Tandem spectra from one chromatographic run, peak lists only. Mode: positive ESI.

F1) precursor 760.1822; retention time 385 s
strong (>30%): 184.0732 185.0763
medium (5-30%): 125.0002 186.0778
weak (<5%): 86.0976 757.1323 758.1315

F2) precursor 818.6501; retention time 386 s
strong (>30%): 760.5757
medium (5-30%): 184.0733 759.5711
weak (<5%): 185.0762

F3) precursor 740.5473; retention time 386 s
strong (>30%): 599.5030
medium (5-30%): 313.2744

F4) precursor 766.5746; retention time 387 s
strong (>30%): 625.5179 758.5704 766.5661
medium (5-30%): 184.0731 581.5420

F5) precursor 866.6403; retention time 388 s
strong (>30%): 808.5843
medium (5-30%): 184.0729 866.6367

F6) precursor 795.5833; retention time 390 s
strong (>30%): 579.5346 784.5842 795.5776
medium (5-30%): 184.0729 606.5542 623.4991 747.4953 778.5607 785.5834
weak (<5%): 654.5471 759.5773 781.5641 786.5934 787.5977 790.5748

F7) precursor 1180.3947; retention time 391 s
strong (>30%): 758.5708 784.5856
medium (5-30%): 184.0732 759.5711 785.5887
weak (<5%): 782.5685 783.5718

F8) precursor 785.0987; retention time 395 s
strong (>30%): 184.0742
medium (5-30%): 125.0011 185.0770
weak (<5%): 86.0986 782.0645 783.0651

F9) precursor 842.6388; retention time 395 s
strong (>30%): 784.5845
medium (5-30%): 184.0744 842.6385

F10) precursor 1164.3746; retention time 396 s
strong (>30%): 758.5703 759.5757 784.5871 785.5875
medium (5-30%): 184.0745 760.5800 786.5912 1164.3615
weak (<5%): 753.5862 772.5810

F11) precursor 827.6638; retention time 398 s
strong (>30%): 769.5847 827.6608
medium (5-30%): 184.0730 463.3281 768.5809
weak (<5%): 185.0764 186.0772 465.3578 647.6160 808.6164 809.6534 810.5948 811.6227

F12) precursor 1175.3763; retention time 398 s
strong (>30%): 758.5682 766.5741 784.5864 808.5827 1175.3612
medium (5-30%): 184.0739 759.5756 767.5835 772.5900 773.5939 780.5542 781.5664 782.5668 785.5923 786.5862 806.5656 807.5662
weak (<5%): 731.6136 733.6138 746.5653 754.5844 809.5988

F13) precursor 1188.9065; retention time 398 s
strong (>30%): 784.5806 785.5883 808.5818
medium (5-30%): 184.0735 766.5779 767.5878 772.5876 773.5872 786.5921 806.5710 807.5693 809.5861 810.5975
weak (<5%): 758.5588 759.5656 774.5935 787.5883 792.5930 796.5709 811.6053

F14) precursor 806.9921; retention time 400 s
strong (>30%): 184.0735 623.4977 747.4949 784.5837 785.5878
medium (5-30%): 185.0764 601.5205 624.5059 748.5002 786.5920
weak (<5%): 125.0009 146.9811 748.5710

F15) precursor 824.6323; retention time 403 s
strong (>30%): 766.5748
medium (5-30%): 184.0733

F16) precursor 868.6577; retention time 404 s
strong (>30%): 810.6004
medium (5-30%): 184.0732 868.6511

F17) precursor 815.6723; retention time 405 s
strong (>30%): 184.0730 757.6226
medium (5-30%): 630.5489 756.5037
weak (<5%): 185.0765 186.0762 465.3607 629.5575 630.5846 632.4949 742.5619 760.5913 797.6487 813.0150

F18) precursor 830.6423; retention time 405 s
strong (>30%): 772.5862 830.6527
medium (5-30%): 184.0727
weak (<5%): 647.5093 771.4940

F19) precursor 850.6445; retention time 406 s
strong (>30%): 792.5886 850.6331
medium (5-30%): 184.0717

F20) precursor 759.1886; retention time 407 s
strong (>30%): 184.0735
medium (5-30%): 185.0763
weak (<5%): 124.9998

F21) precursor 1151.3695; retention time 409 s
strong (>30%): 760.5839 782.5682
medium (5-30%): 184.0731 723.4951 761.5887 783.5736 1151.3673
weak (<5%): 599.4968 746.6032 762.5903

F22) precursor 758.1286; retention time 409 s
strong (>30%): 184.0735
weak (<5%): 125.0002 185.0766

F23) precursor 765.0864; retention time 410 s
strong (>30%): 184.0730 185.0769 186.0775 579.5363 580.5339
medium (5-30%): 187.0787 623.5217 760.5766 761.5738 762.5903
weak (<5%): 124.9994 188.0791 752.5537 760.6099 763.5856

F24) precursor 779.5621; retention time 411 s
strong (>30%): 779.5603
medium (5-30%): 478.3298 504.3436 760.5946
weak (<5%): 184.0731 479.3192 491.2964 577.5220 596.5372 607.5559 610.5378 638.4276 638.5328 638.5557 651.4365 666.2823 720.5242 739.4615 760.5655 761.5899 762.5914 772.4950

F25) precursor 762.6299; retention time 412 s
strong (>30%): 184.0738 185.0768
medium (5-30%): 125.0003 186.0786 760.1459
weak (<5%): 86.0981 385.2757

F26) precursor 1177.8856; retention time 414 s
strong (>30%): 760.5843 761.5891 834.6006
medium (5-30%): 184.0730 758.5618 782.5715 783.5703 784.5807 786.5992 787.6001 808.5802 809.5894 810.6044 811.6083 835.6074 1177.8687
weak (<5%): 785.5884 787.6338 812.6221 832.5867 833.5886 836.6082

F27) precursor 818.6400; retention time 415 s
strong (>30%): 760.5860
medium (5-30%): 184.0735 810.6013
weak (<5%): 786.5998

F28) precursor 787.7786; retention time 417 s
strong (>30%): 184.0731 185.0757
medium (5-30%): 125.0002 184.8505 184.9627 525.3739 785.0764
weak (<5%): 86.0979 524.3689 604.5365

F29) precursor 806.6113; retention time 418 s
strong (>30%): 184.0732 786.6003
weak (<5%): 502.3320 506.3608 787.6036

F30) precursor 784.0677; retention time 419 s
strong (>30%): 184.0730
weak (<5%): 125.0007 185.0764 760.5884 761.5860 762.5884 782.5629

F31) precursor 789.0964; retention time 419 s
strong (>30%): 184.0733 185.0762
medium (5-30%): 186.0776
weak (<5%): 124.9999 786.0706

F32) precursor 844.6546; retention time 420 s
strong (>30%): 786.5994
medium (5-30%): 184.0736 844.6530

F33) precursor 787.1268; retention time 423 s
strong (>30%): 184.0733
medium (5-30%): 125.0002 185.0760
weak (<5%): 86.0979 524.3701 784.0708 785.0690

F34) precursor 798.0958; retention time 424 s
strong (>30%): 184.0734 786.5991 787.6060
medium (5-30%): 185.0761 625.5178 626.5212 749.5099 750.5089 798.0904
weak (<5%): 146.9822 502.3328 603.5374 788.6094 789.6075

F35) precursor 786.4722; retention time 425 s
strong (>30%): 184.0735
medium (5-30%): 125.0003 184.8507 184.9633 185.0688 524.3712 784.0765
weak (<5%): 86.0978 184.8669 185.1694 502.3297 506.3611 603.5345

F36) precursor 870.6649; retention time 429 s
strong (>30%): 812.6165
medium (5-30%): 184.0740 870.6697

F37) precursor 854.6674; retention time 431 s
strong (>30%): 796.6223
medium (5-30%): 184.0741 854.6571

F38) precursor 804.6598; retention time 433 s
strong (>30%): 746.6061
medium (5-30%): 184.0734 804.6538
weak (<5%): 253.0898

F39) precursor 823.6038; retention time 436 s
strong (>30%): 184.0736 765.6151 812.6202
medium (5-30%): 185.0766 651.5295 764.5284 764.6105 775.5276
weak (<5%): 186.0754 640.5396

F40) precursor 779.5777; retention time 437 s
strong (>30%): 638.5578 779.5759
medium (5-30%): 390.3067 721.5952
weak (<5%): 184.0732 385.2716 386.2777 387.2814 388.2864 389.3060 391.2821 393.2997 394.2988 637.5543 720.5931

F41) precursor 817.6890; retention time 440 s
strong (>30%): 759.6360 817.6807
medium (5-30%): 184.0733 759.5627
weak (<5%): 758.5792

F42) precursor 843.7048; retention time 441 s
strong (>30%): 785.6542
medium (5-30%): 184.0736 843.7014
weak (<5%): 785.5798

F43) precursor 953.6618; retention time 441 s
strong (>30%): 759.6370
medium (5-30%): 184.0730
weak (<5%): 757.2460

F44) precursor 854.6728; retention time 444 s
strong (>30%): 796.6204
medium (5-30%): 184.0735 854.6721

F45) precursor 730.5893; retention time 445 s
strong (>30%): 337.2746 338.2763 339.2801 393.2955 589.5504
medium (5-30%): 308.3029 392.2949 394.2998 461.2886 588.5411 712.5529
weak (<5%): 184.0721 294.3111 295.3208 307.3003 309.3079 340.2920 341.2939 460.2826 462.2876 468.3356 587.5394

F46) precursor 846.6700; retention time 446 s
strong (>30%): 788.6144
medium (5-30%): 184.0739 846.6644

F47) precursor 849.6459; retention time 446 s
strong (>30%): 791.6257 849.6586
medium (5-30%): 184.0734 790.6216
weak (<5%): 185.0766 186.0777 788.6124

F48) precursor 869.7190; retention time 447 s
strong (>30%): 811.6687
medium (5-30%): 184.0739 869.7219
weak (<5%): 811.5862

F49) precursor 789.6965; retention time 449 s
strong (>30%): 184.0735 185.0765
medium (5-30%): 125.0004 787.0825
weak (<5%): 86.0979 525.3740

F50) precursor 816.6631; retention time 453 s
strong (>30%): 184.0741 758.5700
medium (5-30%): 185.0772 186.0782
weak (<5%): 814.0179

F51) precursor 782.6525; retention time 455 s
strong (>30%): 184.0739 602.5883 764.6360
medium (5-30%): 262.2536 584.5782 599.5023 620.5908 723.4937 723.5416
weak (<5%): 572.5723 641.5869 780.0531

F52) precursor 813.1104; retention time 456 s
strong (>30%): 184.0740
medium (5-30%): 185.0767 813.1213
weak (<5%): 125.0004 788.6169 789.6096 794.6620 810.6003

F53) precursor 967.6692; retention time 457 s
strong (>30%): 773.6526
medium (5-30%): 184.0746

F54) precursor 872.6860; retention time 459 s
strong (>30%): 814.6320
medium (5-30%): 184.0739 872.6823

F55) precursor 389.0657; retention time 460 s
strong (>30%): 195.0359
medium (5-30%): 116.9681 371.0553 389.0610
weak (<5%): 134.9785

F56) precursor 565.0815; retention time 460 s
strong (>30%): 371.0544
medium (5-30%): 195.0364 329.0085 565.0889
weak (<5%): 116.9673 310.9947 353.0467

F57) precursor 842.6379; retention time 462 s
strong (>30%): 784.5816 842.6482
medium (5-30%): 184.0731
weak (<5%): 786.6026

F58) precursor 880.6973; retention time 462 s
strong (>30%): 822.6334
medium (5-30%): 184.0737 686.4374 880.6895
weak (<5%): 685.4300 820.5369

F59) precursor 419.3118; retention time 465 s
strong (>30%): 419.3178
medium (5-30%): 71.0868 116.9742 149.0224 162.9448 222.0222 262.2542 314.9792 342.3142 410.3069
weak (<5%): 59.0640 85.1018 118.9216 195.0428 275.1700 315.0045

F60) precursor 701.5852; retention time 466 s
strong (>30%): 701.5913
medium (5-30%): 59.0645 184.0750
weak (<5%): 184.0875 339.2815 427.3104 430.3734 603.5281

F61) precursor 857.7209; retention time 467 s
strong (>30%): 799.6681
medium (5-30%): 184.0735 857.7189
weak (<5%): 195.0355

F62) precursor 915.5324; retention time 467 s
strong (>30%): 721.5062
medium (5-30%): 195.0374 253.0907 857.4879
weak (<5%): 59.0622 857.6523

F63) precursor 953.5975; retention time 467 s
strong (>30%): 759.5775 953.5938
medium (5-30%): 184.0723 758.5634 758.5954 759.6037 759.6454 787.6709 893.6429
weak (<5%): 809.6431 893.6197

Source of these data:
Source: Homo sapiens
Sample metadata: method: positive mode QTOF; clinical group: healthy control; material: fasted plasma
Project: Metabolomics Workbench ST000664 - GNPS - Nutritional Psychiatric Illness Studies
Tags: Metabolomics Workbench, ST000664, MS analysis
